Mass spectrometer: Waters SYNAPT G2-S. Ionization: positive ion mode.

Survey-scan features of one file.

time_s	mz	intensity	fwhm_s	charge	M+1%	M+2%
23	352.1938	8.2e4	11	1	25	13
23	337.1831	7.5e4	10	-	-	-
23	413.2352	6.9e4	10	1	24	46
23	559.1653	6.7e4	7	1	33	24
23	311.1673	6.3e4	10	1	19	-
23	339.1984	5.7e4	8	1	21	-
23	116.9727	5.2e4	13	-	-	-
23	519.2403	4.9e4	8	1	32	21
23	118.9798	4.8e4	14	-	-	-
23	531.1338	4.7e4	7	1	30	24
23	264.8735	4.5e4	8	-	-	-
23	385.2039	4.3e4	10	1	29	20
23	669.4733	3.7e4	10	1	41	27
23	666.6027	3.1e4	12	1	52	-
23	457.2457	2.9e4	13	-	-	-
23	338.1832	2.9e4	13	-	-	-
23	244.8678	2.8e4	8	-	-	-
23	98.9622	2.8e4	10	-	-	-
23	640.5868	2.6e4	11	1	48	-
23	637.3051	2.6e4	25	1	39	-
23	370.2046	2.2e4	14	1	38	-
23	218.8683	2.1e4	9	-	-	-
23	771.5428	2.1e4	10	1	42	35
23	697.5050	2.0e4	9	1	38	-
23	641.4433	2.0e4	11	1	43	-
23	378.2094	1.9e4	14	-	-	-
23	408.7884	1.8e4	9	-	-	-
23	398.2351	1.8e4	10	-	-	-
23	318.7929	1.7e4	8	-	-	-
23	287.8896	1.7e4	7	-	-	-
23	232.8842	1.6e4	9	-	-	-
23	638.5717	1.6e4	11	1	54	-
23	130.9883	1.5e4	13	-	-	-
23	386.2757	1.5e4	13	2	51	-
23	355.1936	1.5e4	14	-	-	-
23	86.9535	1.5e4	11	-	-	-
23	526.1557	1.5e4	7	-	-	-
23	441.2300	1.4e4	10	1	38	-
23	498.1241	1.4e4	7	-	-	-
23	668.6163	1.3e4	11	1	41	-
23	181.0657	1.3e4	13	-	-	-
23	282.8842	1.3e4	8	-	-	-
23	799.6053	1.3e4	33	1	50	-
23	100.9575	1.2e4	13	-	-	-
23	696.5067	1.2e4	10	-	-	-
23	363.7909	1.2e4	9	-	-	-
23	457.0969	1.2e4	8	-	-	-
23	202.8731	1.2e4	8	-	-	-
23	250.8596	1.1e4	9	-	-	-
23	399.2194	1.1e4	10	-	-	-
23	445.2261	1.1e4	14	-	-	-
23	543.1934	1.1e4	14	-	-	-
23	558.1603	1.1e4	8	-	-	-
23	612.5557	1.1e4	12	1	49	-
23	557.1697	1.1e4	6	-	-	-
23	111.9691	1.0e4	13	-	-	-
23	366.2094	1.0e4	10	-	-	-
23	485.1288	1.0e4	8	-	-	-
23	307.1360	9.6e3	15	-	-	-
23	201.8656	9.6e3	13	-	-	-
23	364.8352	9.5e3	7	-	-	-
23	551.4116	9.3e3	11	-	-	-
23	403.1787	9.2e3	10	-	-	-
23	505.2799	9.1e3	13	-	-	-
23	599.3240	8.9e3	9	-	-	-
23	516.1370	8.8e3	8	-	-	-
23	318.1496	8.7e3	10	-	-	-
23	347.1861	8.7e3	11	-	-	-
23	172.8629	8.7e3	8	-	-	-
23	236.8343	8.6e3	11	-	-	-
23	114.9573	8.5e3	13	-	-	-
23	236.8788	8.4e3	8	-	-	-
23	102.9484	8.4e3	15	-	-	-
23	371.2263	8.0e3	12	-	-	-
23	266.8742	8.0e3	7	-	-	-
23	411.2411	8.0e3	16	-	-	-
23	146.9748	7.9e3	16	-	-	-
23	384.2194	7.9e3	10	-	-	-
23	494.5664	7.7e3	11	-	-	-
23	487.2725	7.3e3	14	-	-	-
23	263.0820	7.3e3	12	-	-	-
23	483.1135	7.3e3	5	-	-	-
23	571.2938	7.2e3	9	-	-	-
23	754.0490	6.9e3	11	-	-	-
23	250.8943	6.9e3	8	-	-	-
23	477.1848	6.8e3	14	-	-	-
23	771.5764	6.7e3	27	-	-	-
23	95.0863	6.7e3	19	-	-	-
23	397.2063	6.6e3	8	-	-	-
23	654.3321	6.6e3	29	-	-	-
23	769.3989	6.5e3	4	-	-	-
23	249.8867	6.5e3	9	-	-	-
23	664.5880	6.5e3	13	-	-	-
23	262.8783	6.4e3	5	-	-	-
23	655.4580	6.2e3	14	-	-	-
23	95.9743	6.2e3	7	-	-	-
23	752.0739	5.9e3	7	-	-	-
23	277.8814	5.7e3	12	-	-	-
23	364.1946	5.6e3	24	-	-	-
23	613.4109	5.6e3	19	-	-	-
